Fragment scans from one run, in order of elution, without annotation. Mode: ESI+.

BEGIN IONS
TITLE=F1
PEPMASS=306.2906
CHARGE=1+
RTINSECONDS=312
124.1088 8
125.1044 14
126.0503 16
166.1512 16
168.9897 6
175.9531 17
206.2207 8
207.2614 20
221.1228 21
238.0022 19
243.8047 30
245.1580 9
246.1913 6
247.1257 22
249.2444 8
260.7393 31
264.2103 21
274.1503 41
275.3138 6
278.3079 25
288.1174 100
289.0826 50
END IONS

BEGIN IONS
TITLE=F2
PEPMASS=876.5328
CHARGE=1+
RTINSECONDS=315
286.0491 100
686.2903 31
700.2875 12
718.3356 41
844.3820 6
END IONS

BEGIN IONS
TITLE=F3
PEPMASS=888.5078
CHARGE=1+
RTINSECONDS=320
253.9900 4
272.0532 100
614.3105 16
636.3550 6
654.4152 14
672.2799 37
802.9857 4
828.1835 4
830.3538 11
END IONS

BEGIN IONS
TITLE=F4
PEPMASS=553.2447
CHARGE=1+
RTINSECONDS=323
191.0101 9
239.2446 7
373.3705 16
416.9754 7
433.2759 11
455.1917 14
459.9133 8
479.2718 8
489.4684 7
492.9539 61
494.1835 21
495.2147 100
496.9873 8
507.2209 10
509.0008 9
510.8112 10
514.3568 9
521.1932 8
534.3381 31
535.1637 45
536.1029 9
541.3571 8
END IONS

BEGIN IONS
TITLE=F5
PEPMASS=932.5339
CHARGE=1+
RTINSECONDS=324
241.0538 34
344.3170 31
369.2130 24
533.3532 18
538.1600 27
688.4250 21
716.2371 26
819.1210 26
831.7642 22
847.2396 100
848.2463 32
858.9672 29
868.4904 19
869.4021 44
872.4217 33
874.1274 18
887.8554 63
896.0186 23
897.7314 26
902.1384 35
913.8436 31
915.9562 42
END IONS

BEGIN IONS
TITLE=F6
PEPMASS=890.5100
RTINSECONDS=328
272.1547 100
273.1146 50
274.0331 15
432.3682 23
615.4426 21
656.4565 19
673.4553 23
674.4774 72
693.1477 19
729.7725 15
765.4473 23
788.0516 14
792.2686 23
805.2476 76
818.1085 31
830.2796 30
831.4380 26
832.3797 30
837.5198 14
872.3750 15
873.0369 18
874.0224 16
END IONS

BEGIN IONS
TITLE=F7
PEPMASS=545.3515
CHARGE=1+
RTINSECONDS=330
268.9177 12
299.1932 9
309.1605 10
329.2588 10
377.2598 20
388.3343 15
451.2310 11
460.2554 13
463.1336 13
466.2641 11
469.3839 21
471.2512 10
485.0808 81
486.0255 14
487.2606 27
501.3635 10
507.3260 14
508.8743 14
527.0781 100
527.7628 28
536.0214 10
545.3531 23
END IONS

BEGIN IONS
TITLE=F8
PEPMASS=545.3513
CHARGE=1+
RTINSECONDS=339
184.0477 27
349.3795 12
371.2682 15
377.2083 18
399.2546 18
433.2946 13
447.1232 22
459.2846 22
482.3228 23
484.2420 12
485.1121 95
486.2254 33
487.3667 20
489.1493 15
493.1712 12
495.9615 13
500.4613 22
501.2491 21
526.4853 54
527.4113 100
528.4734 11
536.6711 14
END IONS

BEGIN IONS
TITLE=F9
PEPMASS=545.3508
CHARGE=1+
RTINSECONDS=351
184.0791 29
185.0344 9
186.0802 13
383.1937 9
385.2827 10
398.7141 14
450.9608 15
458.2022 8
459.9477 8
469.3317 9
475.2114 8
482.1296 17
485.1451 81
486.2133 12
487.2185 11
489.0857 10
509.0531 13
526.1470 72
527.3528 100
528.5758 37
536.9160 11
537.5285 9
END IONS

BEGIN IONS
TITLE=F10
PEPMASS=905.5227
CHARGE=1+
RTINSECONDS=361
540.1995 27
547.5312 28
594.1808 28
595.4851 28
605.2261 56
612.9185 32
631.3063 54
708.9321 58
802.4308 71
807.2802 52
808.4714 30
819.2443 28
820.5302 86
821.3431 30
823.3723 50
842.1899 31
845.3163 97
846.5594 51
861.0637 83
862.0398 100
887.3342 77
888.3749 52
END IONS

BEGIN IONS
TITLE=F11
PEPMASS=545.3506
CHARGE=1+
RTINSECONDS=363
185.1127 13
186.0746 28
283.0985 11
335.1551 11
338.2478 10
387.1300 18
411.2071 13
415.3566 13
426.6831 13
444.9213 9
451.4215 13
470.8531 11
483.0841 27
484.3652 24
485.0633 55
487.1785 10
489.1915 10
503.0992 15
514.8563 15
524.4314 11
526.2219 100
527.3002 91
END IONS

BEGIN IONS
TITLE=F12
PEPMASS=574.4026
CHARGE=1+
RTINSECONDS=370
375.1721 100
431.2348 66
487.2970 21
END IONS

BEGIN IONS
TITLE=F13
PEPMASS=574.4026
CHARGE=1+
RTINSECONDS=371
431.1330 38
480.9560 6
487.2039 100
515.2396 4
516.3100 6
555.5105 5
556.4211 10
557.3494 7
END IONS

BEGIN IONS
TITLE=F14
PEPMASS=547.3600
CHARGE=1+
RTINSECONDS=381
184.0819 5
406.2168 7
459.3596 4
473.2520 5
487.3279 9
490.3267 7
503.1762 4
529.2915 28
530.3929 100
538.6741 19
END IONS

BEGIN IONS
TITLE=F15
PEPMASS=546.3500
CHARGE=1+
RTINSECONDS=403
104.1069 46
105.1102 13
184.0735 100
185.0771 36
186.0779 23
485.2046 6
528.3349 9
546.3454 19
END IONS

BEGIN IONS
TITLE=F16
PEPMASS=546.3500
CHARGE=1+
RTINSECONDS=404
183.9806 31
184.9886 10
527.2606 100
528.2453 55
END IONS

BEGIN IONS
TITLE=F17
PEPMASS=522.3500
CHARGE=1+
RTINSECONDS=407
104.1069 43
105.1101 13
184.0735 100
185.0773 41
186.0778 27
504.3365 10
522.3455 25
END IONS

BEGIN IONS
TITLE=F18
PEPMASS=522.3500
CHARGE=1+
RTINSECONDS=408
184.0292 34
185.0189 11
186.0436 6
502.3635 5
503.3446 69
504.3328 100
END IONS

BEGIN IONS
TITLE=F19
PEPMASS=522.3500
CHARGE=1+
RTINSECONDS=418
104.1069 44
105.1102 14
184.0735 100
185.0772 35
186.0778 27
461.2047 15
504.3353 11
522.3457 26
END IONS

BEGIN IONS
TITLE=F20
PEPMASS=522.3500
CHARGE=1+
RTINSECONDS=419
183.9950 25
184.9930 11
186.0558 5
461.1388 8
502.2984 4
503.2833 35
504.2667 100
END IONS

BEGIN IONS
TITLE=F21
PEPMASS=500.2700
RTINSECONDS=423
337.2740 4
439.2225 14
457.2329 100
END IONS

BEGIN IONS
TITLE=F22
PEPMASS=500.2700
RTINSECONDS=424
439.1694 100
457.1898 97
482.1868 21
END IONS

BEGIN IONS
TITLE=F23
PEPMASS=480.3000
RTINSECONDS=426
337.2667 7
338.2310 9
339.2448 22
460.3104 5
461.2912 11
462.2273 100
END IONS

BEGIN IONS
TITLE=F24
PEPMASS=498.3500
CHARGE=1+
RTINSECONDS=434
184.0736 100
185.0771 42
186.0779 34
END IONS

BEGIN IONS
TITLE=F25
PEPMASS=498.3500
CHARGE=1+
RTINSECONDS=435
183.9855 98
184.9746 42
185.9856 26
478.3670 5
479.2982 51
480.2789 100
END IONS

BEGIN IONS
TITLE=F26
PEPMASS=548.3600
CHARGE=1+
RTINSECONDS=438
183.9885 29
184.9712 10
186.0248 5
529.2875 57
530.2863 100
END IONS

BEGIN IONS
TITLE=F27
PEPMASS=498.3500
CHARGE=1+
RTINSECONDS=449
104.1069 40
105.1102 12
184.0735 100
185.0772 34
186.0779 21
480.3354 9
498.3462 21
END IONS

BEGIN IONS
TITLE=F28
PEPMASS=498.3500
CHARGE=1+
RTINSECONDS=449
104.0398 7
183.9945 27
185.0089 9
479.2645 100
480.2299 23
END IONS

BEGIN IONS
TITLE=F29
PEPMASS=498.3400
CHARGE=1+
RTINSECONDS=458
104.1069 42
105.1102 14
184.0735 100
185.0771 37
186.0779 27
480.3356 7
498.3458 14
END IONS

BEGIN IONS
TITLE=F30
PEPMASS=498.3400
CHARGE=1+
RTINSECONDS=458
104.0237 11
105.0973 5
184.0056 41
185.0261 16
186.1009 6
478.3387 5
479.2944 100
480.2747 94
END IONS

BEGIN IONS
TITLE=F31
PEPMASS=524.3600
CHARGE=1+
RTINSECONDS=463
184.0097 33
185.0367 11
186.0272 7
504.3342 5
505.3583 66
506.3263 100
END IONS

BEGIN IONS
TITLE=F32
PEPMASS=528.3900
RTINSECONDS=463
104.1069 66
184.0734 100
510.3824 10
528.3963 37
END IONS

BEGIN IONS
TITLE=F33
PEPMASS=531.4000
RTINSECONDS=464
104.1069 50
105.1102 15
184.0735 100
185.0773 36
186.0778 26
513.3951 19
531.4055 80
END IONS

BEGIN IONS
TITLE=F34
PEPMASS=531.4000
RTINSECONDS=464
184.0181 30
185.0274 14
186.0439 7
511.4259 4
512.4026 64
513.3640 100
END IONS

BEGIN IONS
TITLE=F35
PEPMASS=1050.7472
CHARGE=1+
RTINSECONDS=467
104.1070 59
184.0736 100
504.3455 11
511.3889 10
522.3563 59
529.3994 59
END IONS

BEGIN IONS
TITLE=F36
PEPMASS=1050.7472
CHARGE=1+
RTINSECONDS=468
504.2356 16
511.3016 15
522.2465 100
528.4706 5
529.3007 93
536.2654 6
543.3085 6
625.3351 26
632.3394 27
END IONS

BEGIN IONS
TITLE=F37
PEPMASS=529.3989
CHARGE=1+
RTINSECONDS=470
183.9810 39
184.9496 6
511.3425 64
512.2949 100
END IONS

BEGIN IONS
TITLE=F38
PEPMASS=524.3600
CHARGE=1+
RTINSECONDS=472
183.9731 28
184.9801 12
185.9763 6
505.2761 49
506.2549 100
END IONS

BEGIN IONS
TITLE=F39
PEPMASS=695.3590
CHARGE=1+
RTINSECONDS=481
184.0087 100
330.3657 15
354.7452 18
373.2717 19
403.4924 28
425.2110 18
448.2048 23
506.3844 23
507.3793 20
533.0283 17
553.3028 39
574.3423 25
592.1636 79
597.5417 16
634.1334 38
637.4793 34
656.2330 14
660.4402 41
668.9310 29
677.0975 56
678.6381 22
686.9688 40
END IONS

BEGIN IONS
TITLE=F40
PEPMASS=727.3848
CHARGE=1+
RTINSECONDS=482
313.1206 6
369.1828 28
557.2051 18
613.2701 72
614.2654 6
669.3318 100
670.3393 7
727.3891 5
END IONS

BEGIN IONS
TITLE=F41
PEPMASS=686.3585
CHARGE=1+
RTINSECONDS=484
174.0310 5
189.0316 6
226.0634 11
230.0944 21
241.0627 13
245.0935 20
255.2352 5
369.1838 9
386.2091 100
401.2084 71
457.1539 6
557.1993 5
613.2665 9
669.3355 6
END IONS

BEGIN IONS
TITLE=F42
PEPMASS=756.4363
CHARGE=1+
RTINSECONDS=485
313.1199 9
369.1826 49
557.2073 27
613.2695 96
669.3318 100
END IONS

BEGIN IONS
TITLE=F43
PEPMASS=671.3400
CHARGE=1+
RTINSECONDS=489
369.1193 4
370.1172 6
558.1380 6
613.5504 23
614.2363 100
615.0448 24
END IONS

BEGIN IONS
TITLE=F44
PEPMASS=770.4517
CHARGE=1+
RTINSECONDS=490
669.3351 100
END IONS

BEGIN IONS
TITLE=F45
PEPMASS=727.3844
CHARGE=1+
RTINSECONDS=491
209.0662 4
215.1495 4
277.8953 4
289.3542 4
296.0063 6
313.1235 7
319.9462 4
369.1821 36
557.1995 24
613.2706 73
659.1560 5
669.3325 100
678.3611 4
END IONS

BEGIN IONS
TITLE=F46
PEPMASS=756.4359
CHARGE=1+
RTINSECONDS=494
313.1202 10
369.1827 47
557.2067 27
613.2698 93
669.3320 100
END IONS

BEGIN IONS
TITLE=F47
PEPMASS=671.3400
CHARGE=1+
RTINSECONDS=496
181.0261 24
182.0296 7
189.0313 4
245.0939 8
246.0972 6
283.1097 10
284.1131 9
313.1199 24
314.1234 24
315.1261 9
369.1825 67
370.1861 92
371.1885 43
557.2069 10
558.2097 53
559.2123 40
613.2692 11
614.2722 88
615.2756 100
671.3369 55
END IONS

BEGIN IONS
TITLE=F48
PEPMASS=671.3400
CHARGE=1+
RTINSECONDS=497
369.1158 5
370.1237 7
558.1282 7
559.1290 5
613.3796 15
614.2725 100
615.1766 76
END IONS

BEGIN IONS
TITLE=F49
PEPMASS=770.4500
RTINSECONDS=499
261.1363 5
378.6792 5
498.8896 7
511.3426 4
532.5020 5
552.4279 5
575.0327 4
630.4473 9
667.1167 15
669.2457 100
685.3558 10
707.0885 7
708.4528 7
710.3655 10
711.2478 8
712.3081 6
734.1025 5
738.6437 7
751.6689 7
752.4333 18
753.4496 7
764.7630 6
END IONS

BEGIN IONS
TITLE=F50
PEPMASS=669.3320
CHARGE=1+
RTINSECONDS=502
181.0262 18
245.0940 7
283.1098 12
313.1202 30
369.1827 100
557.2073 53
613.2697 99
669.3317 45
END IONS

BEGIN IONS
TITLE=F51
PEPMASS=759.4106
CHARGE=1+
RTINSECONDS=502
241.0627 11
245.0941 19
371.1987 4
401.2091 100
402.2128 12
701.3591 14
END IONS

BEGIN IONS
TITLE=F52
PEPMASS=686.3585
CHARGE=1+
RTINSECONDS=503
130.1671 19
147.8730 18
184.0735 100
298.7646 21
304.3634 22
327.2352 19
374.9411 22
396.3561 20
426.8756 22
474.4577 17
498.4248 18
571.4036 34
END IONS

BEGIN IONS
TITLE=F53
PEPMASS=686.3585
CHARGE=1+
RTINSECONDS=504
255.2390 5
452.8333 7
473.2563 5
511.3376 4
569.3909 5
571.5290 5
601.1171 14
601.9646 6
628.3792 8
667.3789 6
668.3589 20
669.2760 100
END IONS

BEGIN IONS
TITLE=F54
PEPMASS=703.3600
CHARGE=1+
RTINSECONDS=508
189.0315 21
190.0350 7
241.0630 27
242.0664 15
245.0942 46
246.0976 27
247.0997 5
401.2095 67
402.2130 100
403.2155 37
END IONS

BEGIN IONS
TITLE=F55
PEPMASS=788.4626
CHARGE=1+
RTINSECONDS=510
189.0312 5
241.0626 12
245.0939 20
401.2088 100
701.3585 11
END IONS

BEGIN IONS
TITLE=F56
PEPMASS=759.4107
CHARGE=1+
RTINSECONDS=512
241.0628 10
245.0940 17
401.2088 100
701.3588 12
END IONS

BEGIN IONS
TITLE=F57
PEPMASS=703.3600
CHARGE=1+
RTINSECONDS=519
189.0313 20
190.0347 9
241.0627 28
242.0661 16
243.0680 6
245.0939 54
246.0975 33
247.0995 12
401.2089 63
402.2125 100
403.2151 75
703.3661 6
END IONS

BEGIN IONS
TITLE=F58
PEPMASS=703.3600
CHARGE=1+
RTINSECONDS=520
245.0038 5
401.1527 67
402.1303 100
403.1025 57
646.2355 5
647.1996 7
END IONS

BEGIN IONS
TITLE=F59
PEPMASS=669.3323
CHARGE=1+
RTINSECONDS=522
181.0266 21
245.0945 9
283.1104 13
313.1208 33
314.1244 4
369.1833 100
370.1870 15
557.2082 51
558.2106 11
613.2708 87
614.2740 21
669.3331 40
END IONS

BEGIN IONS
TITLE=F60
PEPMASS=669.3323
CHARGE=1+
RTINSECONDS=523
369.1765 10
557.1952 10
613.2281 100
END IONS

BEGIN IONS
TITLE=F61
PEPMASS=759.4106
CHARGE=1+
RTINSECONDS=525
184.0735 24
227.0685 9
241.0629 10
245.0940 16
401.2087 100
575.3519 7
701.3587 16
END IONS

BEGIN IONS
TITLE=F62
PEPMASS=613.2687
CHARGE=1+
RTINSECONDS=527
181.0264 8
189.0315 5
227.0473 5
245.0941 9
283.1100 13
313.1203 100
369.1830 30
501.1444 9
557.2075 84
613.2700 40
END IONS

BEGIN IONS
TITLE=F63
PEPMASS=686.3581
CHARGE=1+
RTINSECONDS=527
108.9210 38
133.0866 100
141.1763 37
157.1118 48
184.0734 66
208.0948 44
219.8748 42
225.0601 41
247.9310 39
276.1867 41
304.3293 43
369.3105 43
386.0793 43
450.9716 50
END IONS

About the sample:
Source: Homo sapiens
Instrument: LTQ Velos ETD
Method: LC-MS/MS lipidomics, positive mode
Clinical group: undiagnosed disease network participant (proband or relative)
Material: blood plasma
Study: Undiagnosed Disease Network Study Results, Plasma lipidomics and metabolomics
